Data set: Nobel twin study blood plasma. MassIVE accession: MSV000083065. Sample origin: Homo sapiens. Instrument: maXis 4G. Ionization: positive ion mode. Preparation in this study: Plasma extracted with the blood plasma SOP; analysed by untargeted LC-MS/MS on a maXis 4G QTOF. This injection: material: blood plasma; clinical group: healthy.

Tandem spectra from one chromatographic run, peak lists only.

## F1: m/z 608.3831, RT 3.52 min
89.0585:29, 133.0864:37, 156.0690:14, 177.1174:31, 196.9468:11, 209.1317:17, 211.1636:12, 234.0987:11, 241.0961:11, 247.1328:15, 255.0287:12, 260.9471:12, 265.1734:13, 299.0526:12, 313.1645:11, 318.9356:15, 336.9211:15, 388.1611:11, 413.0846:13, 518.0020:11, 591.3607:85, 608.3906:100

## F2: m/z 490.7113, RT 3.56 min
86.0976:5, 110.0699:10, 130.0650:5, 202.0525:5, 233.0522:5, 237.1026:5, 250.0430:5, 272.1727:5, 300.0577:5, 310.9785:5, 313.1237:6, 335.0474:7, 363.1330:7, 373.1444:7, 378.1227:10, 393.0957:5, 407.0934:6, 450.2867:8, 463.2581:5, 468.2143:6, 473.7170:6, 490.7120:100

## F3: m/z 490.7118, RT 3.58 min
89.0647:6, 110.0731:25, 120.0866:9, 137.0627:8, 145.0515:7, 166.0310:7, 176.0704:6, 179.0048:7, 195.0099:8, 218.0117:7, 223.0230:7, 227.1406:7, 268.0970:7, 312.7062:7, 313.9863:9, 340.1174:8, 347.1275:9, 376.0935:7, 437.4741:7, 452.1878:9, 482.9169:9, 490.7101:100

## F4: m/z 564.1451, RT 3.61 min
110.0350:15, 184.0087:18, 202.0198:17, 213.1064:12, 214.0131:35, 215.0307:25, 215.0905:20, 220.0314:15, 232.0298:28, 233.0291:13, 245.0731:14, 250.0436:30, 268.0521:61, 389.0796:45, 407.0922:100, 408.1003:42, 410.4869:13, 425.1004:14, 429.0774:12, 470.9211:13, 479.9485:19, 495.3409:12

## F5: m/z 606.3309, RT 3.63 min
86.0932:7, 159.0948:10, 160.0896:7, 170.0575:5, 173.1329:6, 201.1210:6, 210.1576:6, 216.1031:6, 361.6952:6, 362.1969:5, 363.2411:5, 396.1989:9, 407.2515:10, 484.2403:7, 484.7418:11, 485.2087:7, 521.1060:5, 531.7819:18, 541.2690:6, 546.9128:5, 597.8265:8, 606.3303:100

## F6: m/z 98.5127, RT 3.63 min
78.0007:14, 86.0078:33, 86.9818:10, 87.0049:100, 94.0075:10, 96.0094:85, 97.0110:11

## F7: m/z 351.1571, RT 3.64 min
112.9706:13, 119.0715:16, 127.0461:16, 131.0884:14, 139.0817:15, 145.0462:15, 147.0600:18, 163.0863:28, 165.9696:21, 175.0211:19, 191.0816:13, 205.0941:16, 206.0979:19, 206.1163:14, 210.0808:18, 216.1264:14, 242.1474:15, 243.1264:17, 291.0425:14, 291.1583:13, 333.1418:14, 351.1541:100

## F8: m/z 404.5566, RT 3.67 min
86.0956:100, 110.0704:22, 130.0591:15, 132.0696:11, 132.1034:55, 140.9809:11, 159.0936:57, 166.0352:11, 201.1198:14, 221.0824:11, 225.1689:43, 228.0971:11, 233.1529:12, 253.0310:11, 270.1980:14, 287.0734:14, 310.1855:24, 330.1755:11, 358.0843:12, 361.6948:14, 373.1711:20, 399.8915:13

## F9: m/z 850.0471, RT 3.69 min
160.9860:7, 176.9166:7, 187.9448:6, 227.9250:13, 235.1200:7, 247.9296:8, 278.9296:7, 300.9261:7, 309.9201:7, 326.1129:8, 341.0881:7, 348.9203:8, 359.9472:8, 443.9874:6, 621.0021:7, 655.9832:13, 670.0803:7, 790.9706:7, 808.0030:100, 809.0050:24, 809.9924:8, 850.0434:18

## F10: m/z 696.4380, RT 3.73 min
89.0602:61, 124.0253:32, 177.1212:48, 201.1234:37, 212.0685:31, 216.1156:29, 226.0887:34, 248.9601:29, 253.0708:34, 254.2042:48, 266.1734:30, 302.1479:31, 306.0456:35, 345.0273:30, 465.0610:34, 510.8533:34, 532.2288:31, 543.2001:34, 552.4146:34, 563.5203:31, 679.4153:88, 696.4337:100

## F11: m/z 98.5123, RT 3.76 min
77.9994:32, 82.9978:23, 87.0055:100, 87.1137:4, 88.0231:11, 96.0093:74

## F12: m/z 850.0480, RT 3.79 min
167.9369:7, 184.9805:8, 197.0771:7, 226.0528:10, 233.9053:7, 246.9260:12, 248.9162:8, 273.0130:8, 283.0631:7, 319.9237:15, 328.9771:7, 400.9801:10, 475.0750:10, 543.9535:10, 564.9353:10, 616.0842:8, 655.9731:12, 656.5573:7, 693.9827:10, 744.2074:7, 807.9937:100, 808.9883:18

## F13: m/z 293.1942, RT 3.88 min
156.1382:31, 171.0706:15, 175.0678:16, 192.9234:13, 198.1242:13, 202.1137:26, 205.1309:15, 207.1288:15, 210.1204:21, 211.1296:59, 212.0953:84, 220.0921:12, 220.1343:100, 228.9646:15, 230.1080:73, 234.1350:12, 239.1056:17, 248.1183:69, 257.1160:16, 280.1878:33, 282.1788:12, 293.1939:37

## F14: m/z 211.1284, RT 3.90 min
84.9611:9, 86.0972:6, 100.9915:6, 105.0367:13, 106.0363:28, 129.0124:6, 131.9487:8, 132.9664:7, 144.9541:6, 149.0594:100, 150.0538:5, 155.9805:9, 156.1385:17, 172.9803:9, 175.1171:7, 175.1376:7, 191.0745:8, 193.1180:7, 194.0860:7, 202.1240:13, 207.1306:13, 211.1309:29

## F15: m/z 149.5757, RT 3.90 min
97.9929:13, 105.0318:75, 106.9945:32, 107.0840:19, 131.0425:15, 136.0717:35, 138.0717:42, 143.0767:21, 145.0782:100, 147.0710:22

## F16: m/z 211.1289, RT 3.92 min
83.0886:4, 96.0515:4, 97.0662:6, 105.0343:52, 106.0360:4, 109.1024:6, 110.0961:4, 111.9676:5, 115.0091:7, 116.9814:5, 126.9964:5, 138.1308:5, 141.0267:8, 149.0294:5, 149.0600:100, 156.1375:8, 165.1318:5, 186.1599:4, 191.0299:5, 194.0441:5, 202.1317:5, 211.1302:24

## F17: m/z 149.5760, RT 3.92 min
80.9930:28, 97.9905:49, 99.0001:33, 101.0574:35, 105.0352:54, 106.0395:36, 116.0001:28, 128.0225:21, 131.9328:22, 131.9973:34, 132.9722:22, 136.0725:25, 145.0747:100, 147.0675:35

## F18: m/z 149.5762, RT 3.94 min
84.9593:17, 89.0585:21, 90.0187:22, 105.0343:59, 106.0412:42, 113.9629:19, 127.0641:22, 128.0490:23, 130.9767:19, 131.9333:20, 134.0384:19, 134.0696:22, 138.0681:14, 145.0743:100

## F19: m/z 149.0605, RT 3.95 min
88.9902:26, 105.0323:48, 105.9612:9, 110.0146:14, 111.0474:16, 115.0752:11, 116.9648:11, 125.0376:15, 127.0339:17, 129.1614:5, 131.9330:13, 134.0447:11, 136.0676:15, 143.0585:14, 145.0780:20, 146.0287:14, 149.0622:100

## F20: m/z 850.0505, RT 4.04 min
178.0617:8, 242.3004:8, 245.9421:16, 249.0624:8, 251.0282:8, 299.9222:8, 339.9333:8, 339.9829:10, 380.1771:8, 434.9681:8, 452.1377:9, 503.0396:9, 635.9640:9, 675.6453:8, 699.0413:8, 714.2101:8, 746.6969:10, 807.9955:100, 808.9985:20, 814.0150:11, 828.0596:9, 850.0569:21

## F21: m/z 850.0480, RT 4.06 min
129.0507:12, 137.0803:8, 159.1171:6, 220.9570:9, 245.9371:11, 272.0065:8, 302.9121:6, 304.7389:8, 319.9512:7, 356.0582:6, 625.9838:7, 657.0763:6, 675.9784:9, 701.9772:7, 706.5416:6, 713.0762:6, 794.5553:7, 807.9941:100, 809.0055:20, 810.0137:7, 842.7120:12, 850.0542:22

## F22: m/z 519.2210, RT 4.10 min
113.0703:8, 183.1160:9, 197.1318:8, 199.0252:15, 202.1079:7, 259.1110:9, 287.1292:7, 295.0927:17, 298.0352:8, 307.1415:10, 335.1671:7, 343.1861:37, 344.2025:10, 371.0902:7, 389.0989:11, 417.0852:8, 438.1469:7, 438.9884:8, 475.0471:9, 498.1820:7, 498.4868:15, 519.2175:100

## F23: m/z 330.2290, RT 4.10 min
109.0982:10, 170.0845:10, 182.0941:11, 183.0919:9, 197.0723:23, 198.0773:13, 212.0965:9, 213.1042:20, 225.0662:15, 226.0741:30, 227.1179:11, 229.0986:24, 239.0832:8, 240.0900:27, 241.0669:7, 241.0966:100, 249.1670:8, 255.1100:19, 283.1060:92, 301.1193:100, 313.2196:8, 330.2272:22

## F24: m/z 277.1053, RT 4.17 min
111.0813:4, 119.0768:6, 123.0800:6, 130.0645:8, 144.0792:6, 145.0831:4, 166.0822:4, 168.0440:4, 189.0209:4, 205.0360:5, 214.1609:7, 216.9073:4, 225.0465:10, 232.1687:35, 234.1723:4, 236.9820:4, 243.0498:4, 243.1463:6, 249.9573:5, 275.0896:4, 275.1277:4, 277.1064:100

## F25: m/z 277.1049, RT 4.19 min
103.0560:6, 104.1065:8, 144.0494:8, 144.9929:5, 155.0446:5, 166.9304:6, 167.9760:5, 170.0974:6, 174.9064:6, 178.9970:5, 184.0716:6, 201.0010:5, 207.0344:6, 225.0429:6, 226.8994:6, 231.0647:8, 235.0931:6, 237.1196:6, 255.0561:6, 259.0748:7, 266.9171:5, 277.1058:100

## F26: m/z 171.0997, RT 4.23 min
84.9575:11, 88.0400:7, 88.9528:14, 97.9903:12, 104.0056:12, 107.0584:18, 114.9489:13, 120.0238:11, 125.0997:12, 126.0894:10, 130.0613:5, 130.9646:14, 131.9286:14, 143.9933:12, 147.9924:15, 148.0728:19, 152.1048:16, 153.0511:13, 157.0682:5, 165.0569:13, 171.0995:100

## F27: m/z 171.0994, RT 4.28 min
84.9590:6, 97.9904:10, 113.9854:9, 115.8643:6, 124.1057:9, 125.0273:10, 126.0517:7, 128.9871:12, 130.9731:13, 132.9587:7, 149.0511:14, 149.9423:9, 155.1067:8, 158.0684:14, 165.0038:9, 167.9488:9, 171.1016:100

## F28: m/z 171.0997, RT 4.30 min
88.9534:13, 90.9033:20, 100.9923:12, 124.0137:13, 125.0952:12, 128.0172:5, 129.9803:13, 131.9335:21, 134.1071:19, 136.0105:8, 137.0138:10, 147.9417:13, 148.0841:10, 150.0159:14, 153.0049:9, 153.0908:15, 166.0072:7, 171.0989:100

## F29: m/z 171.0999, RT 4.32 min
77.0063:8, 93.0184:11, 100.9887:7, 111.0831:10, 115.0073:12, 117.0043:4, 128.0800:9, 130.1575:8, 131.9279:6, 133.9957:10, 137.1333:8, 147.0545:9, 149.9449:7, 149.9767:5, 156.0350:12, 157.0711:9, 161.0652:11, 168.9169:7, 171.0989:100

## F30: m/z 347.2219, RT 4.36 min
108.0909:12, 116.9093:13, 121.0614:24, 143.0837:14, 147.1196:17, 149.1321:26, 155.0835:13, 170.9966:12, 182.0782:13, 187.0839:14, 212.1564:18, 225.1668:37, 227.1153:14, 231.1287:12, 245.1055:15, 255.1116:66, 269.1853:15, 301.1252:21, 311.2033:24, 314.7221:22, 329.2090:29, 347.2269:100

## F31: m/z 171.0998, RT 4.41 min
96.0693:10, 97.0663:12, 100.9908:5, 107.0850:22, 115.9995:7, 118.0301:7, 129.9917:13, 130.0119:8, 131.9315:9, 134.9816:7, 142.0041:12, 146.9929:9, 149.9400:9, 149.9947:11, 152.0491:7, 153.0920:13, 171.1007:100

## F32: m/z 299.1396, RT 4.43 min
79.8952:10, 95.0148:11, 118.0865:19, 135.0697:10, 146.1027:11, 171.0815:10, 172.1136:11, 191.1051:15, 193.1411:15, 212.1287:16, 217.0017:10, 219.0775:10, 219.1045:23, 227.1130:11, 234.1854:11, 238.1081:10, 239.1147:12, 240.1240:14, 243.9861:11, 267.0672:10, 276.9592:13, 299.1371:100

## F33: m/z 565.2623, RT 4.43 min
79.0522:10, 184.0714:15, 215.1487:12, 255.1149:11, 258.8356:9, 281.0179:9, 295.0380:10, 299.1389:15, 303.2234:10, 331.2335:11, 344.1800:27, 353.1845:9, 359.2095:10, 374.0951:10, 389.2294:38, 390.2405:10, 398.0309:14, 455.2722:21, 460.2036:9, 464.2574:10, 554.2519:17, 565.2620:100

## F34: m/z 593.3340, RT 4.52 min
158.0273:8, 164.0697:14, 204.0151:8, 209.0327:7, 211.1211:7, 224.1286:11, 225.1383:19, 234.9271:7, 235.0292:8, 259.8846:8, 263.1557:7, 285.1621:24, 343.1646:90, 344.1717:100, 344.3080:7, 345.1782:33, 469.2490:19, 541.0842:10, 560.6639:9, 590.3120:10, 591.3273:20, 593.3293:71

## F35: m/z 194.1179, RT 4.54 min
97.0631:14, 108.9590:15, 136.8810:12, 143.9921:19, 144.0425:14, 164.0518:16, 184.0750:15, 194.1176:100

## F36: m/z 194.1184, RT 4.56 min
82.9442:11, 93.0666:5, 121.0960:12, 135.1169:9, 138.0678:12, 146.0905:4, 154.0888:8, 154.1302:18, 156.9543:9, 166.9980:7, 169.9491:9, 194.1160:100

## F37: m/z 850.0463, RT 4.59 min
120.0795:9, 227.9332:8, 229.1737:5, 245.9371:5, 293.1034:4, 299.9333:5, 315.0537:6, 380.2032:6, 406.9093:5, 497.7332:5, 498.7322:4, 597.8005:6, 612.5261:4, 622.6632:6, 636.7873:4, 675.9738:5, 695.7332:5, 717.3827:5, 795.1981:5, 808.0027:100, 809.0128:12, 850.0524:15

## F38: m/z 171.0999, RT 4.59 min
83.0854:7, 84.9372:13, 109.1002:19, 119.0030:14, 149.9379:8, 150.0197:13, 150.9719:9, 154.0833:15, 155.1042:14, 157.0733:17, 169.0596:15, 171.0997:100

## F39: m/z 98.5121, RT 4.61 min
76.0181:18, 79.0152:5, 82.9953:13, 87.0039:100, 88.0255:7, 89.0696:6, 96.0102:42, 97.0102:5

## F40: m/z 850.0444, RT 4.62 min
148.1154:5, 167.9382:5, 175.0860:5, 224.1334:6, 227.1043:5, 227.9214:6, 228.9165:6, 234.9636:5, 243.1378:5, 248.9137:5, 299.9358:5, 312.1871:5, 422.8922:7, 543.9600:6, 548.8654:7, 549.1459:6, 638.7746:5, 675.9847:12, 719.9666:5, 808.0038:100, 809.0062:13, 850.0508:12

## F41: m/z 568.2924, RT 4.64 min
153.0157:7, 161.1353:9, 175.1227:7, 184.0773:15, 201.1633:7, 233.2016:7, 253.1973:10, 263.2012:7, 301.0948:7, 320.8941:8, 330.7605:7, 334.0655:8, 337.1166:8, 351.1540:16, 392.3074:13, 410.3087:27, 411.3044:7, 428.8842:7, 470.3217:9, 508.2701:33, 516.0189:11, 568.2911:100

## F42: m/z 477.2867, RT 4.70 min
89.0575:15, 97.0658:18, 99.9847:20, 121.0982:17, 149.1327:24, 155.0740:15, 161.0157:16, 163.1463:15, 215.1766:20, 234.9260:19, 243.1200:18, 252.0950:15, 283.2409:100, 284.2368:18, 285.1739:22, 302.1821:16, 311.9484:21, 311.9858:17, 358.7118:27, 366.2274:17, 393.0765:19, 415.1607:17

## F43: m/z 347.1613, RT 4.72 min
101.0225:25, 136.9211:25, 173.0662:14, 187.1211:23, 189.0432:15, 191.0815:19, 194.0575:16, 195.9647:13, 215.1165:100, 228.1001:15, 229.1201:16, 243.1486:19, 245.3017:13, 251.0385:14, 267.0431:15, 269.1413:16, 315.1318:15, 316.1349:32, 329.1523:17, 331.2335:26, 345.1536:16, 347.1580:74

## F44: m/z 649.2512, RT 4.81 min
122.0583:23, 251.0842:24, 255.1169:30, 265.1071:16, 266.1034:17, 279.1178:15, 281.1329:21, 283.1043:18, 299.1435:42, 300.1362:27, 301.1194:19, 302.1214:17, 325.1178:100, 326.1115:20, 327.1302:14, 328.1338:14, 330.1172:14, 452.2737:18, 531.2258:14, 631.2424:58, 632.2340:14, 649.2498:65

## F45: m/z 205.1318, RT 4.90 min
84.9596:16, 87.0433:8, 88.0461:8, 89.0604:13, 101.0934:9, 105.0349:11, 117.9999:11, 121.0670:9, 125.0414:11, 127.0404:7, 145.0462:11, 163.0728:7, 163.1214:28, 164.1095:7, 165.1163:10, 167.1005:8, 172.0790:8, 182.0959:9, 183.1001:7, 188.0706:7, 189.0387:12, 205.1336:100

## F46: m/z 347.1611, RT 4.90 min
136.0755:20, 138.0561:34, 139.0545:18, 161.1063:16, 171.0977:19, 172.0772:20, 174.0931:34, 190.0898:30, 197.1066:18, 215.1180:29, 231.1127:27, 233.1241:18, 245.1296:17, 269.1310:23, 284.1287:22, 285.1247:22, 286.1194:28, 305.1514:22, 315.1376:23, 329.1485:36, 345.1397:37, 347.1648:100

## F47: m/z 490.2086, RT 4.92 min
112.0767:26, 141.0685:7, 163.0732:5, 169.0658:34, 197.0626:20, 197.1350:5, 201.0844:12, 229.0856:36, 230.0940:11, 271.2173:5, 299.2015:5, 314.1766:100, 315.1764:25, 373.1270:5, 390.2563:5, 409.1899:8, 427.1219:6, 445.1617:8, 447.1880:5, 468.1845:6, 488.2901:9, 490.2116:60

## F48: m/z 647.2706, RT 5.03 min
190.1072:17, 224.0930:22, 225.1051:15, 252.1309:14, 253.0937:26, 255.1114:32, 282.1290:21, 283.1067:14, 284.1172:19, 299.1349:31, 301.1195:22, 313.1160:22, 314.1268:18, 316.1398:16, 325.1237:25, 329.1498:24, 331.1447:16, 575.3046:14, 629.2552:14, 631.2311:19, 644.0135:16, 647.2697:100

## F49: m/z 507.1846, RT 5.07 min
113.9619:17, 136.9209:22, 147.1148:16, 149.1359:14, 154.9302:26, 179.1139:19, 211.9305:16, 231.9912:14, 239.0933:13, 250.8647:13, 271.1984:18, 333.2022:27, 343.1322:26, 344.1430:19, 361.1429:14, 391.1705:18, 425.1265:15, 442.0725:16, 443.1477:100, 455.1927:15, 461.2011:18, 466.1617:19

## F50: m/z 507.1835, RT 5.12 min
136.9235:39, 154.9303:29, 179.0855:14, 211.9250:26, 213.1656:16, 217.0477:17, 234.9490:20, 244.1958:14, 256.0194:15, 268.0799:14, 270.1960:20, 285.1838:22, 303.1727:16, 329.1759:17, 331.1987:30, 355.0461:17, 443.1392:100, 444.1516:39, 486.1851:14, 489.1649:16, 502.1761:31, 505.2098:25

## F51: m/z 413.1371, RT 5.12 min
83.0513:8, 122.0306:11, 142.9387:100, 144.9346:11, 159.1161:16, 171.0276:10, 179.0546:8, 189.1635:8, 196.1279:10, 198.0214:8, 214.1667:14, 223.1020:10, 236.8923:8, 254.2028:24, 255.1944:10, 272.2101:8, 285.2151:8, 331.1458:9, 352.9944:9, 353.1559:16, 375.1943:8, 395.3164:9

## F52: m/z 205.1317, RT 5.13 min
84.9078:18, 85.0287:13, 87.0452:10, 95.0872:16, 115.0395:18, 118.9993:11, 119.9995:15, 121.0609:15, 128.9496:8, 133.0977:11, 136.9524:10, 144.9895:16, 148.0882:14, 163.1130:19, 178.1214:30, 181.0586:13, 187.0323:20, 205.1291:100

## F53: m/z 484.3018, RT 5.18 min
86.0959:19, 104.1056:43, 105.1087:14, 113.8812:15, 123.0427:14, 134.0995:19, 148.0724:23, 184.0745:84, 185.0770:32, 189.0464:14, 209.0826:19, 261.1135:17, 289.1945:15, 301.1638:18, 322.7710:16, 331.9922:16, 351.1795:16, 426.2364:15, 433.1719:15, 434.7076:18, 437.2413:15, 484.2991:100

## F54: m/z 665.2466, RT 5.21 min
134.0649:13, 161.0746:14, 172.0762:15, 187.0831:25, 188.0716:42, 189.0722:13, 233.0940:34, 234.0914:15, 234.1223:11, 269.0888:13, 269.1292:18, 297.0876:15, 315.0945:71, 315.1327:100, 316.0973:17, 316.1257:13, 333.1131:94, 334.1146:38, 443.1475:13, 491.2129:12, 615.2807:12, 649.7747:15

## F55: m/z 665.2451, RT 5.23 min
136.0737:6, 162.0571:8, 187.0847:12, 188.0715:22, 205.0946:12, 225.1025:9, 232.0840:16, 233.0932:19, 234.1020:8, 241.0935:10, 269.0883:11, 297.1028:10, 313.1214:6, 315.0977:41, 315.1345:100, 333.1099:69, 334.1134:15, 443.1394:8, 461.1536:6, 529.2061:8, 629.2299:10, 630.2363:8

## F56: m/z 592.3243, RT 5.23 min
104.1065:40, 124.9979:48, 184.0734:80, 223.0966:27, 278.1324:16, 279.0530:18, 297.1245:26, 298.1352:16, 299.1404:49, 333.1861:24, 346.1913:47, 354.1397:17, 357.2963:18, 366.6828:17, 414.2186:16, 421.2354:23, 464.2163:93, 467.2257:24, 571.2972:17, 589.3005:100, 590.3036:54, 592.3218:99

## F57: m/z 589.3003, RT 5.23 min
86.0969:21, 181.0851:37, 184.0733:55, 207.1427:18, 271.0861:17, 297.1197:20, 299.1408:39, 333.1820:27, 346.1911:26, 347.1915:22, 349.1545:32, 355.2646:17, 356.2673:71, 373.2765:26, 374.2705:20, 378.0982:18, 405.2086:16, 421.2391:20, 464.2289:58, 465.2306:29, 466.2301:33, 589.3057:100

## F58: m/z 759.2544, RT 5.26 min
163.0439:6, 181.0533:6, 235.0650:54, 236.0681:6, 253.0741:58, 254.0783:8, 271.0854:61, 272.0883:6, 279.0555:6, 285.0710:7, 289.1031:4, 297.0670:16, 315.0748:22, 431.1761:14, 432.1816:5, 475.1657:19, 476.1681:5, 519.1561:100, 520.1586:29, 521.1595:5, 537.1657:49, 538.1666:16

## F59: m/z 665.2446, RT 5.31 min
120.0804:22, 129.1014:27, 149.1008:16, 189.1011:19, 205.0945:19, 257.1176:25, 267.1075:35, 308.9636:18, 315.1338:100, 316.1228:35, 333.0265:20, 333.1105:50, 394.9322:16, 423.0747:16, 443.1407:27, 461.1758:23, 463.1470:20, 480.9606:21, 530.2087:16, 565.6447:16, 602.5364:22, 663.4526:24

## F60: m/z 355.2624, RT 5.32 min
95.0854:29, 105.0708:18, 115.0589:17, 123.9836:17, 132.8796:19, 140.0620:19, 159.1137:20, 171.1210:18, 189.0168:18, 202.1120:23, 213.1628:36, 220.1772:27, 235.0673:20, 239.1802:23, 243.0420:17, 243.2178:19, 279.2373:18, 292.6769:18, 330.1412:21, 338.2800:22, 353.1766:25, 355.2596:100

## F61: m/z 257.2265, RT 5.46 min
81.0719:10, 95.0865:17, 96.0893:8, 106.0774:7, 109.1022:13, 121.1000:7, 125.0943:6, 134.1024:8, 135.1154:5, 136.1204:8, 149.1302:19, 150.1411:6, 154.9412:7, 161.1352:14, 162.1342:7, 168.9659:8, 175.1456:13, 176.9932:12, 197.1164:6, 212.1361:3, 252.8759:8, 257.2294:100

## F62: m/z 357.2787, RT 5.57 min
81.0685:26, 85.0271:14, 95.0844:13, 98.9743:12, 120.9782:13, 135.1162:26, 143.0538:11, 147.1175:20, 161.1322:20, 163.1421:11, 175.1487:16, 177.1684:13, 184.1313:13, 191.0652:13, 193.0899:14, 207.1369:14, 218.2034:15, 253.1670:12, 264.0574:14, 321.2589:19, 339.2339:14, 357.2772:100

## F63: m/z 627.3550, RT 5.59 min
121.1013:8, 141.0167:8, 159.0861:11, 171.1207:11, 190.1655:7, 201.1687:10, 213.1628:15, 215.1792:9, 321.2550:9, 339.2714:21, 357.2789:7, 381.3225:14, 399.3322:18, 414.3005:100, 415.3057:27, 416.2982:9, 432.3130:66, 433.3163:15, 450.3236:40, 451.3225:8, 590.3300:8, 624.0450:7
